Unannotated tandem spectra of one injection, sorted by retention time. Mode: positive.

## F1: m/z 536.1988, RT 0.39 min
x:178.950; relInt:121
x:332.152; relInt:97
x:334.164; relInt:999
x:335.166; relInt:185
x:336.178; relInt:118
x:352.179; relInt:45
x:375.197; relInt:53
x:412.179; relInt:83
x:458.184; relInt:164
x:460.200; relInt:95

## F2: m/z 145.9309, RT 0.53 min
x:102.047; relInt:33
x:102.948; relInt:34
x:103.055; relInt:999
x:105.071; relInt:77
x:105.981; relInt:114
x:114.988; relInt:37
x:116.911; relInt:141
x:123.991; relInt:34
x:131.051; relInt:682
x:134.922; relInt:252

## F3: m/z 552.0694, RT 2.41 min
x:191.956; relInt:513
x:215.975; relInt:160
x:221.966; relInt:248
x:233.986; relInt:797
x:275.997; relInt:689
x:277.002; relInt:170
x:293.989; relInt:209
x:311.999; relInt:222
x:378.030; relInt:210
x:396.039; relInt:999

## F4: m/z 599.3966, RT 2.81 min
x:102.091; relInt:22
x:175.136; relInt:28
x:184.172; relInt:149
x:185.177; relInt:24
x:216.127; relInt:130
x:298.205; relInt:94
x:302.201; relInt:27
x:385.276; relInt:64
x:499.306; relInt:34
x:599.396; relInt:999

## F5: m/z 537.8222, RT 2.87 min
x:178.949; relInt:126
x:332.150; relInt:50
x:334.165; relInt:999
x:335.168; relInt:260
x:336.179; relInt:140
x:380.860; relInt:64
x:412.175; relInt:54
x:414.197; relInt:58
x:458.189; relInt:113
x:460.203; relInt:129

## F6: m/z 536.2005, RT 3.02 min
x:178.949; relInt:230
x:332.152; relInt:109
x:333.160; relInt:57
x:334.163; relInt:999
x:335.165; relInt:211
x:336.181; relInt:98
x:412.174; relInt:65
x:458.183; relInt:131
x:459.184; relInt:63
x:460.202; relInt:120

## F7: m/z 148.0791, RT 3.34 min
x:103.055; relInt:999
x:104.058; relInt:119
x:105.071; relInt:59
x:116.911; relInt:95
x:118.907; relInt:85
x:131.051; relInt:551
x:132.054; relInt:138
x:134.922; relInt:136
x:136.917; relInt:79
x:138.917; relInt:52

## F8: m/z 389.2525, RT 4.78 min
x:150.952; relInt:77
x:199.948; relInt:55
x:228.968; relInt:219
x:229.971; relInt:87
x:230.914; relInt:50
x:230.966; relInt:107
x:310.925; relInt:51
x:387.242; relInt:56
x:389.254; relInt:999

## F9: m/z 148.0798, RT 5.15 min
x:102.047; relInt:36
x:103.055; relInt:999
x:104.058; relInt:134
x:105.071; relInt:72
x:114.989; relInt:23
x:116.911; relInt:35
x:131.051; relInt:611
x:132.054; relInt:140
x:134.921; relInt:41
x:148.078; relInt:37

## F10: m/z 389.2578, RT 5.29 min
x:150.952; relInt:70
x:154.948; relInt:44
x:181.936; relInt:42
x:199.942; relInt:41
x:228.967; relInt:111
x:229.970; relInt:71
x:230.963; relInt:76
x:232.907; relInt:55
x:387.237; relInt:88
x:389.256; relInt:999

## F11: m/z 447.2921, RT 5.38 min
x:141.165; relInt:56
x:149.025; relInt:651
x:447.298; relInt:999

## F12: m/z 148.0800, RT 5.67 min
x:99.010; relInt:21
x:103.055; relInt:999
x:104.058; relInt:139
x:105.071; relInt:43
x:116.911; relInt:21
x:131.051; relInt:554
x:132.053; relInt:69
x:134.921; relInt:58

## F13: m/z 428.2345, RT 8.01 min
x:216.127; relInt:41
x:269.897; relInt:151
x:428.238; relInt:999

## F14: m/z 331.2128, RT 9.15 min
x:218.960; relInt:65
x:329.198; relInt:101
x:331.214; relInt:999

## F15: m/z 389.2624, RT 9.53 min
x:230.914; relInt:433
x:232.909; relInt:350
x:387.242; relInt:999

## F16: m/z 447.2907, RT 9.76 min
x:149.025; relInt:999
x:150.027; relInt:119

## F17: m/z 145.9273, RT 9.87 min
x:103.055; relInt:999
x:105.070; relInt:51
x:116.910; relInt:55
x:131.050; relInt:647
x:134.922; relInt:117

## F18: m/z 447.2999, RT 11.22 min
x:141.167; relInt:79
x:149.025; relInt:407
x:150.029; relInt:47
x:167.037; relInt:35
x:445.279; relInt:42
x:447.298; relInt:999

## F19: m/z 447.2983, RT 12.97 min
x:149.025; relInt:355
x:150.031; relInt:28
x:167.036; relInt:33
x:393.090; relInt:45
x:447.298; relInt:999

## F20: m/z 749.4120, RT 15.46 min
x:363.218; relInt:999
x:364.224; relInt:220
x:365.237; relInt:102
x:409.182; relInt:234
x:410.184; relInt:45

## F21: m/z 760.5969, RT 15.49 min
x:184.076; relInt:999
x:185.080; relInt:58
x:377.195; relInt:78
x:723.591; relInt:100
x:724.592; relInt:46
x:760.592; relInt:318

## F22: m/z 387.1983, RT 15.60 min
x:175.019; relInt:270
x:231.077; relInt:102
x:275.068; relInt:108
x:331.135; relInt:999
x:332.138; relInt:179

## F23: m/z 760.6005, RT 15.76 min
x:184.076; relInt:999
x:185.082; relInt:50
x:469.335; relInt:41
x:760.590; relInt:172

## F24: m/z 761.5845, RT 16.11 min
x:184.076; relInt:999
x:185.082; relInt:42

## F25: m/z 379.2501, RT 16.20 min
x:209.115; relInt:35
x:333.170; relInt:101
x:379.249; relInt:999

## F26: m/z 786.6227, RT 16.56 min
x:184.076; relInt:999
x:185.078; relInt:90
x:786.615; relInt:262

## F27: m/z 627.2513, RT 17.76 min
x:609.239; relInt:113
x:610.251; relInt:31
x:625.255; relInt:42
x:627.251; relInt:999

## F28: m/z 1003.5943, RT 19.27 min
x:1002.579; relInt:55
x:1003.592; relInt:999

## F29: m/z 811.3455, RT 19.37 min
x:184.075; relInt:137
x:553.238; relInt:53
x:809.594; relInt:114
x:811.344; relInt:999

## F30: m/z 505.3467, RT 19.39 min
x:195.007; relInt:64
x:503.317; relInt:52
x:503.348; relInt:54
x:505.341; relInt:999

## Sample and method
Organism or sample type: Desmonostoc sp.
Mass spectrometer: impact
Preparation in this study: Cyanobacterial extracts fractionated by activity-guided chromatography; bioactive fractions analysed by LC-HRMS/MS (Bruker impact QTOF) and GNPS dereplication.
Sample: strain: Cc2 (strain 142); fraction: BA7
Data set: Fractionation of strain 142 and 5
